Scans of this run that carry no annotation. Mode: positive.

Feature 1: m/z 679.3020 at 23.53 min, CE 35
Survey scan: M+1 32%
(401.2274,5), (464.2102,16), (490.2636,12), (507.9623,9), (522.1349,31), (603.3221,5), (611.2736,6), (629.1678,13), (643.1628,8), (647.1672,100)

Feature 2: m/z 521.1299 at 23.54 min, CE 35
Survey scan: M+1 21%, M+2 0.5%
(153.0963,4), (273.0906,100), (297.2256,6), (315.0488,9), (381.0855,8), (485.0289,7), (503.0269,14)

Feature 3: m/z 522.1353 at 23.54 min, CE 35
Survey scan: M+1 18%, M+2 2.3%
(153.1131,5), (273.0739,73), (274.0923,100), (298.1591,8), (315.1054,5), (316.1847,11), (340.1308,6), (382.1484,11), (486.1235,12), (504.0643,22)

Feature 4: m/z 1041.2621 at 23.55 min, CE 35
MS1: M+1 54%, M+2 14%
(393.0963,15), (443.3147,25), (699.3132,15), (801.1207,20), (829.5320,12), (861.0549,22), (922.3068,12), (997.5352,100), (1023.6014,28)

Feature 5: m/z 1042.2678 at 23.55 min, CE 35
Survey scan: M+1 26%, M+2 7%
(308.1571,10), (402.3730,8), (700.4443,17), (717.4932,24), (812.8080,21), (826.9730,18), (830.0367,10), (845.6670,12), (880.1808,15), (911.4679,5), (913.3186,14), (938.0553,12), (962.6112,100), (997.4211,40), (1007.3104,5)

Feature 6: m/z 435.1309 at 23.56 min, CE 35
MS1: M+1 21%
(273.1239,100)

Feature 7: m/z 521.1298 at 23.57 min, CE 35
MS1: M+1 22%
(153.0618,5), (273.0785,100), (297.0671,6), (315.1406,8), (339.1989,5), (381.1046,8), (484.9774,7), (503.0996,13)

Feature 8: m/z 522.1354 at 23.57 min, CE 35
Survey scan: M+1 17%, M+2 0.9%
(153.1028,4), (273.0751,62), (274.1053,100), (298.1793,5), (316.1893,10), (340.1574,5), (382.1326,11), (486.1317,9), (503.9841,24)

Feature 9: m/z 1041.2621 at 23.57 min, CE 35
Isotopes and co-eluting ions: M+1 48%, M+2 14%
(521.1024,47), (578.2075,27), (627.1534,47), (756.9067,100), (981.0496,73), (994.4629,34), (1005.5461,47)

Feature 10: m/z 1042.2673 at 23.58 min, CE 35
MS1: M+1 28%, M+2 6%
(488.9710,21), (521.2343,18), (599.4547,34), (603.4425,22), (733.0959,88), (793.5844,100), (810.3806,39), (835.7736,35), (848.9269,29), (879.3776,32), (942.6143,35), (998.4999,21), (1010.9595,12), (1023.0183,68), (1024.2634,59)

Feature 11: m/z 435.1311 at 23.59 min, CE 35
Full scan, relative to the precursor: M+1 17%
(273.0896,100)

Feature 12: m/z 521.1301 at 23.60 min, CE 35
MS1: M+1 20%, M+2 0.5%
(153.0756,5), (273.0792,100), (297.1664,5), (315.1525,8), (339.2379,4), (381.0714,8), (484.9875,8), (503.1260,11)

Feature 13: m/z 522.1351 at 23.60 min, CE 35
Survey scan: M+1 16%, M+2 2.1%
(152.9945,6), (273.1451,72), (274.1481,100), (298.1832,6), (315.0765,6), (316.1735,9), (340.0856,5), (382.1134,10), (486.0434,12), (503.2402,5), (504.0544,22)

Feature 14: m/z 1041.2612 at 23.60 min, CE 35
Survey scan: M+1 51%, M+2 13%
(404.6855,43), (570.6133,27), (701.6108,63), (716.8824,70), (788.3324,59), (861.1479,19), (878.2588,100), (879.5211,82), (1005.3228,52), (1009.3668,51)

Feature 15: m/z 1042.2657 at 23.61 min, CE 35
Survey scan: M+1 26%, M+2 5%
(418.0928,53), (521.3567,50), (743.3985,96), (830.4907,72), (834.4169,43), (967.4783,59), (998.2389,60), (1005.7607,100)

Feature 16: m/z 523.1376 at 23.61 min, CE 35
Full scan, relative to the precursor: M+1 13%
(153.0570,7), (273.0982,80), (274.0685,64), (275.1713,100), (297.1216,6), (299.1602,8), (315.1949,6), (317.1270,12), (383.1232,11), (385.1808,7), (441.4993,19), (442.3832,6), (487.0928,24), (505.0067,55)

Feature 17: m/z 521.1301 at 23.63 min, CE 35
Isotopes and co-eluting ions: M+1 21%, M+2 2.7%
(153.0090,4), (273.1197,100), (297.2262,5), (315.0464,9), (339.0938,5), (381.1185,7), (485.0457,6), (503.1143,12)

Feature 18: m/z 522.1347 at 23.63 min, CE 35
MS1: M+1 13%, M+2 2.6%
(153.0311,5), (273.0687,64), (274.0707,100), (298.1741,6), (315.0598,4), (316.0969,10), (340.1713,6), (382.1258,10), (486.0602,11), (503.9598,24)

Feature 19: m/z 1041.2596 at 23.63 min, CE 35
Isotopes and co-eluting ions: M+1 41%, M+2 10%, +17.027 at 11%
(399.0319,16), (514.1967,40), (597.2939,39), (639.2661,16), (717.5707,16), (838.4312,15), (878.1898,42), (879.1876,46), (882.0331,9), (948.5890,19), (986.9545,10), (1009.0630,19), (1023.4019,100)

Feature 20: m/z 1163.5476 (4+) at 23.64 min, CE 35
(1102.8735,5), (1107.1735,10), (1124.1887,7), (1126.5608,10), (1130.8812,7), (1135.3679,21), (1381.1978,4), (1400.3624,6), (1419.6981,7), (1437.3384,5), (1438.0217,18), (1470.4344,17), (1476.2100,100), (1477.1097,5), (1501.9771,7), (1507.3411,9), (1513.1791,17), (1513.9580,33)

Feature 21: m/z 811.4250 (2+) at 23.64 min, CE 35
(666.2470,16), (680.2176,48), (681.0289,16), (722.8579,13), (723.4949,5), (728.1334,7), (736.7924,100), (737.4559,34), (788.5150,22), (793.9222,7), (801.8278,4), (1066.5315,8), (1164.4314,7), (1165.5265,19), (1166.5415,7), (1222.5383,9)

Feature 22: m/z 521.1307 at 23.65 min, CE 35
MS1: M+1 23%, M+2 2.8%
(153.0553,4), (273.0736,100), (297.1688,5), (315.1788,9), (339.2122,5), (381.0605,7), (484.9462,7), (503.1185,14)

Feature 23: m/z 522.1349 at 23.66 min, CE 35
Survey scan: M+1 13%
(153.0591,5), (273.1426,74), (274.1830,100), (298.1334,6), (315.0371,4), (316.1314,9), (340.1713,5), (382.1189,10), (441.1280,6), (485.9654,13), (504.1355,20)

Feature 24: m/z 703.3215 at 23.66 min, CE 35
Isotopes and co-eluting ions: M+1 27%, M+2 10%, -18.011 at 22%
(269.1522,15), (293.1880,14), (386.9993,11), (411.8196,8), (430.2058,15), (527.5995,10), (541.2128,19), (599.4744,9), (612.6838,12), (631.4838,9), (639.1268,9), (643.0361,14), (643.7650,13), (652.8872,12), (659.2054,12), (671.1402,100), (685.1137,45), (685.9948,9)

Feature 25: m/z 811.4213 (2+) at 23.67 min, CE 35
(666.2064,15), (666.9539,6), (680.2445,53), (681.0097,16), (723.0202,22), (728.4688,6), (736.7513,100), (737.4833,38), (788.4731,24), (793.3033,8), (793.9732,6), (1066.5613,6), (1164.5104,10), (1165.5066,19), (1166.4729,5), (1222.4946,9)

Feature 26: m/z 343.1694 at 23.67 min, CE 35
(222.2084,15), (254.0938,100), (325.2407,11)

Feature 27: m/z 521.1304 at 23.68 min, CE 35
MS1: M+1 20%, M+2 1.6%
(153.0961,4), (273.1069,100), (297.1175,6), (315.1202,7), (339.0507,5), (381.0502,8), (484.9731,8), (503.0092,13)

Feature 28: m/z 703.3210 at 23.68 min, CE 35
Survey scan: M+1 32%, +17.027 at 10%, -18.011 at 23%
(275.2601,18), (293.3428,17), (298.1469,16), (437.1100,16), (522.8849,25), (525.2420,25), (536.1409,16), (539.1700,14), (541.2244,33), (562.4481,14), (563.3093,21), (587.7161,18), (612.7512,43), (643.1396,25), (657.2896,19), (666.9201,26), (671.0351,82), (685.1620,100)

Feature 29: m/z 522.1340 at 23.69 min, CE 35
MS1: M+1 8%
(153.0813,5), (273.0908,65), (274.1558,100), (298.2197,6), (315.0785,6), (316.0347,9), (340.1497,6), (382.1481,10), (486.2090,9), (504.0380,23)

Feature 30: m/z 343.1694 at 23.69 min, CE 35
(222.1469,16), (254.1552,100), (325.1505,11)

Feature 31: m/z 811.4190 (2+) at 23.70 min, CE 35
(666.2560,10), (680.2352,47), (680.9882,15), (722.7662,11), (723.5107,5), (736.7579,100), (737.5480,33), (788.4927,23), (793.2422,5), (794.0897,7), (1065.4526,4), (1066.5083,9), (1164.4906,8), (1165.5085,20), (1166.5499,5), (1222.5132,8)

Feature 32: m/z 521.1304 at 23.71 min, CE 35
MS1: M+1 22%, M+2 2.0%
(273.0634,100), (297.1304,6), (315.1362,8), (339.0658,5), (381.1414,7), (485.1038,7), (503.0635,13)

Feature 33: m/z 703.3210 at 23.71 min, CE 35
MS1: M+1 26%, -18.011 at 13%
(291.1243,9), (310.1260,9), (325.3471,11), (479.3503,10), (491.4149,13), (508.9467,10), (535.9603,10), (539.9046,9), (541.2857,19), (545.0944,27), (574.5125,9), (606.7476,36), (644.4324,14), (659.2725,29), (667.1072,12), (671.1518,39), (685.2103,100), (686.3046,10)

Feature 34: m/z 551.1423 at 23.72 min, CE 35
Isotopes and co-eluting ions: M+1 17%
(179.0153,4), (303.0602,100), (327.0543,6), (345.1234,9), (369.1219,5), (383.1632,4), (411.2257,7), (515.0021,8), (533.0577,19)

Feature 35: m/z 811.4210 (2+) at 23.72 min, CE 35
(666.5404,13), (680.4246,61), (681.4651,5), (722.9481,14), (727.9982,6), (736.8302,100), (737.5441,24), (788.3638,15), (789.0188,8), (793.7449,11), (801.9966,4), (1066.4799,8), (1164.6187,10), (1165.5682,16), (1166.6266,5), (1221.4946,4), (1222.5713,7)

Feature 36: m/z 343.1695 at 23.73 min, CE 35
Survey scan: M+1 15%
(222.1887,15), (254.1449,100), (325.1919,16)

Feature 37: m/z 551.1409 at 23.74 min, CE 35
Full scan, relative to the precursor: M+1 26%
(303.1340,100), (327.2132,5), (345.1400,7), (369.1794,4), (383.1028,5), (411.0722,5), (514.9747,9), (533.0914,17)

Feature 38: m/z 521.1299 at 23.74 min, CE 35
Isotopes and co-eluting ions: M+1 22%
(153.1022,4), (273.1064,100), (297.1349,4), (315.1036,8), (339.1412,5), (381.1452,7), (484.9707,8), (503.1099,14)

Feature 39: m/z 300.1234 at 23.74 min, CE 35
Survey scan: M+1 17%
(147.0663,100), (163.0555,32)

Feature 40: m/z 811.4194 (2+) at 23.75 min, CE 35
(666.4896,10), (680.2741,50), (681.0276,9), (722.7729,10), (723.6638,5), (728.1100,7), (736.9092,100), (737.9892,6), (788.2680,12), (793.2723,4), (793.9243,6), (1065.4485,4), (1066.4772,7), (1164.5500,6), (1165.5471,17), (1166.5435,6), (1222.5642,5)

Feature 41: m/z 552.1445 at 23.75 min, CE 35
(179.0364,5), (303.0952,100), (304.0807,92), (327.0177,5), (328.1481,6), (345.0586,9), (346.1413,7), (370.1884,7), (384.2305,5), (412.1435,7), (514.9378,6), (515.9594,11), (533.1767,11), (534.0737,23)

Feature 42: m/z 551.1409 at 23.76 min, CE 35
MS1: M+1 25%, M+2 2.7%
(303.1085,100), (327.1332,6), (345.1443,10), (369.1422,5), (411.1144,6), (515.0274,8), (533.0323,17)

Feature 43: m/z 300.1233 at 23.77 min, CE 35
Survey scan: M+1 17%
(147.0650,100), (163.1199,26)

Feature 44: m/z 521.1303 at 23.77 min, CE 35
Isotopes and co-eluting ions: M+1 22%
(273.0861,100), (297.2072,6), (315.0953,9), (339.0973,6), (381.1898,7), (485.0272,7), (503.0289,17)

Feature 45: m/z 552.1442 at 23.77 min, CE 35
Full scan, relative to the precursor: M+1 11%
(179.0797,5), (194.9851,5), (303.1531,88), (304.1255,100), (328.2396,5), (345.1293,8), (346.2169,10), (370.2565,5), (384.0873,5), (412.1522,8), (516.0533,13), (533.2255,11), (534.1437,25)

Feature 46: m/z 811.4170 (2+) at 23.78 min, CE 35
(666.2015,15), (679.7976,12), (680.4522,53), (722.8748,13), (723.5314,6), (736.7741,100), (737.5389,34), (788.5159,30), (793.7303,12), (1065.4698,4), (1066.5292,8), (1164.5079,11), (1165.5625,22), (1166.5623,7), (1221.6179,5), (1222.5686,8)

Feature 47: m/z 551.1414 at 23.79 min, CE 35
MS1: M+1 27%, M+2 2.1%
(303.1404,100), (327.1920,5), (345.1352,8), (369.0717,5), (411.1446,6), (515.0012,9), (532.9886,18)

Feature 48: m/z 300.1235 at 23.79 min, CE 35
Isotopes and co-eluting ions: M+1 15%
(147.0638,100), (163.0405,22)

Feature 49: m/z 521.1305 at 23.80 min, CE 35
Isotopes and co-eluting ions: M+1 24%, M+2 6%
(273.1124,100), (297.1577,4), (315.0621,9), (381.0794,11), (485.0502,7), (503.1018,22)

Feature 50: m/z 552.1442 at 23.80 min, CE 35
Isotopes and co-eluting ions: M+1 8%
(179.0801,6), (195.0587,4), (303.1732,100), (304.1100,98), (327.1155,5), (328.1740,6), (345.0601,8), (346.1883,12), (369.1964,5), (370.1914,6), (412.1664,8), (515.0388,4), (515.9693,15), (533.0078,8), (534.0192,33)

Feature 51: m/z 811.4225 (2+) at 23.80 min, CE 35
(666.3096,12), (680.3992,51), (722.8063,10), (727.8755,4), (736.9393,100), (788.3409,13), (789.1130,7), (793.5732,7), (1066.5681,7), (1164.6577,9), (1165.6141,16), (1166.6133,5), (1222.5400,7)

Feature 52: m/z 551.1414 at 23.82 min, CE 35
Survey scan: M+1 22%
(179.0054,4), (303.0759,100), (327.1654,6), (345.0785,9), (369.1945,4), (411.1127,6), (515.0699,8), (533.0455,20)

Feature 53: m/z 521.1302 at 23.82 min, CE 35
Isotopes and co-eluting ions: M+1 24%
(273.0964,100), (297.2113,5), (315.0725,10), (369.0284,6), (381.1014,10), (399.0500,4), (485.0228,8), (503.0627,29)

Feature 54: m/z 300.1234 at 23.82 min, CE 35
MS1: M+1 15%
(147.0408,100), (163.0475,15)

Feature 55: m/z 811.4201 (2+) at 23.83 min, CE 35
(666.5231,11), (680.3870,63), (722.8418,14), (736.7807,100), (737.5667,30), (788.4799,26), (793.1950,6), (793.8010,5), (794.4141,4), (801.9927,5), (1065.4158,5), (1066.4685,8), (1164.3711,7), (1165.5209,20), (1166.5083,6), (1222.5739,10)

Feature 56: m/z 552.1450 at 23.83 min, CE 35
(179.0982,6), (303.1329,91), (304.1351,100), (327.2231,4), (328.2087,5), (345.1134,8), (346.1688,13), (383.1179,4), (412.1685,10), (515.1239,4), (515.9897,15), (533.1320,10), (534.1053,33)

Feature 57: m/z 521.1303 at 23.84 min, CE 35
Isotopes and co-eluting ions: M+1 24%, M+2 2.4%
(273.1429,100), (297.1215,5), (315.1232,13), (339.1989,4), (368.9335,6), (381.1237,13), (399.0317,6), (484.9812,9), (502.9536,38)

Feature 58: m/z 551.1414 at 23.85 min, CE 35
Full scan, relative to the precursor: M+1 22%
(303.0922,100), (327.1033,6), (345.1144,9), (369.1532,5), (383.0856,4), (411.1626,7), (514.9984,9), (533.1206,24)

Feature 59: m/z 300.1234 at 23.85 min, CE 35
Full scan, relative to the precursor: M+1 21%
(147.0036,100), (163.1121,14)

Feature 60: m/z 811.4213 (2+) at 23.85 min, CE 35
(666.2059,9), (666.9031,5), (680.3820,62), (722.8431,10), (723.5480,5), (728.3903,5), (736.7816,100), (737.4688,32), (788.3157,16), (788.9715,9), (793.6254,9), (801.9431,4), (1066.4874,7), (1164.5088,6), (1165.4639,20), (1166.5779,6), (1221.4672,4), (1222.5486,7)

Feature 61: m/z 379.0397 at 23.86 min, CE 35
(309.9645,32), (310.9766,100)

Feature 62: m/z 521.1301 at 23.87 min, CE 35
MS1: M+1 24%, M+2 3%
(273.0905,100), (297.0649,6), (315.0773,14), (368.9463,8), (381.0715,14), (383.0328,4), (398.9858,6), (484.9905,11), (503.0008,43)

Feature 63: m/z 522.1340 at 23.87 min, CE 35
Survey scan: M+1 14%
(195.1571,6), (273.0901,60), (274.1026,100), (297.1333,5), (298.1211,8), (315.1694,8), (316.1022,16), (339.8082,6), (370.1458,6), (381.3484,7), (382.1938,18), (485.9984,25), (503.9790,68)

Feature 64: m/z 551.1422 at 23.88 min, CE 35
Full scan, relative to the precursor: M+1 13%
(179.1296,4), (194.9660,5), (303.1887,100), (327.1972,7), (345.0629,16), (369.1240,7), (383.1336,6), (411.2112,12), (515.1306,16), (533.0091,45)

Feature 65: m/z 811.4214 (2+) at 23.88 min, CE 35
(666.1798,14), (666.9471,5), (680.2684,50), (681.0065,15), (722.9622,18), (728.1647,7), (736.7551,100), (737.5153,37), (788.5486,26), (793.7597,11), (1066.4604,8), (1164.5925,8), (1165.5334,21), (1166.5659,5), (1222.5845,9)

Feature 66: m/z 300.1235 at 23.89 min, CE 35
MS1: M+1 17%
(147.0233,100), (163.1485,15)

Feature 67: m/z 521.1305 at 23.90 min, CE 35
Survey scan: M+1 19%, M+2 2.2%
(273.1419,100), (297.2095,7), (315.0812,21), (339.1697,7), (369.0211,7), (381.1169,18), (383.1541,6), (399.0009,6), (484.9368,13), (503.0048,49)

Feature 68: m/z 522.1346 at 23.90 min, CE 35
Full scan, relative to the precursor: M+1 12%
(195.0119,5), (196.0902,4), (273.1003,69), (274.1246,100), (297.1069,6), (298.1185,13), (315.1241,14), (316.1764,29), (340.1885,12), (370.0161,8), (381.0976,5), (382.1112,35), (384.1010,7), (400.0635,5), (485.9521,36), (504.0709,97)

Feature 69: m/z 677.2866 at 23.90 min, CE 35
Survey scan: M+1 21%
(264.7705,9), (282.3471,5), (305.1407,16), (385.2292,6), (422.6671,8), (458.2349,11), (479.2508,7), (497.4344,11), (509.3651,7), (512.4461,6), (515.1963,8), (587.5269,4), (595.6204,4), (596.3669,7), (612.6710,14), (641.0941,5), (645.2042,21), (659.1044,100)

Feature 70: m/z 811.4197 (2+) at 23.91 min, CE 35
(666.2296,14), (666.9801,5), (680.2093,52), (681.0132,19), (722.8130,13), (723.4895,5), (736.7374,100), (737.4641,45), (788.3743,20), (789.2294,10), (793.3054,7), (794.0993,7), (995.4106,4), (1066.5801,7), (1164.4849,8), (1165.4913,20), (1166.5907,7), (1222.5164,9)

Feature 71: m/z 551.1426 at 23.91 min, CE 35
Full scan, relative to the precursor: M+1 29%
(195.0821,7), (303.1874,100), (327.1765,11), (345.1513,23), (369.1459,7), (383.0701,6), (411.1582,15), (514.9338,26), (533.0179,83)

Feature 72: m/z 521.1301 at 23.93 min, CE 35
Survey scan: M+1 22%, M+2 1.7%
(195.0338,7), (273.1246,100), (297.1393,11), (315.1546,26), (339.1463,9), (369.0372,9), (381.0446,20), (383.0798,6), (399.1357,5), (484.9650,18), (503.0530,64)

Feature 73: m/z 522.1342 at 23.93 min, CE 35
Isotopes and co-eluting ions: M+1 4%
(195.0728,8), (196.0799,6), (273.1304,56), (274.1466,94), (297.1393,5), (298.2348,13), (315.0690,9), (316.1066,26), (339.1033,5), (340.0787,15), (369.9377,5), (381.0539,6), (382.1145,26), (384.1375,6), (400.1440,6), (468.1498,5), (485.9938,34), (504.0809,100)

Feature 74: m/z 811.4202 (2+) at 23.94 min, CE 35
(666.2233,11), (680.2786,45), (681.0720,11), (722.9998,12), (728.5353,5), (736.9385,100), (788.4909,19), (793.6476,9), (1065.5435,5), (1066.5171,7), (1164.4642,7), (1165.5007,17), (1222.5756,5)

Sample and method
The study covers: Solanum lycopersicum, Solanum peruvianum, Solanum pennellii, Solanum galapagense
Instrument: LTQ-FT (Thermo Fisher Scientific)
Sample: cultivar: LA1589; organism: Solanum pimpinellifolium; tissue: fruit
Dataset: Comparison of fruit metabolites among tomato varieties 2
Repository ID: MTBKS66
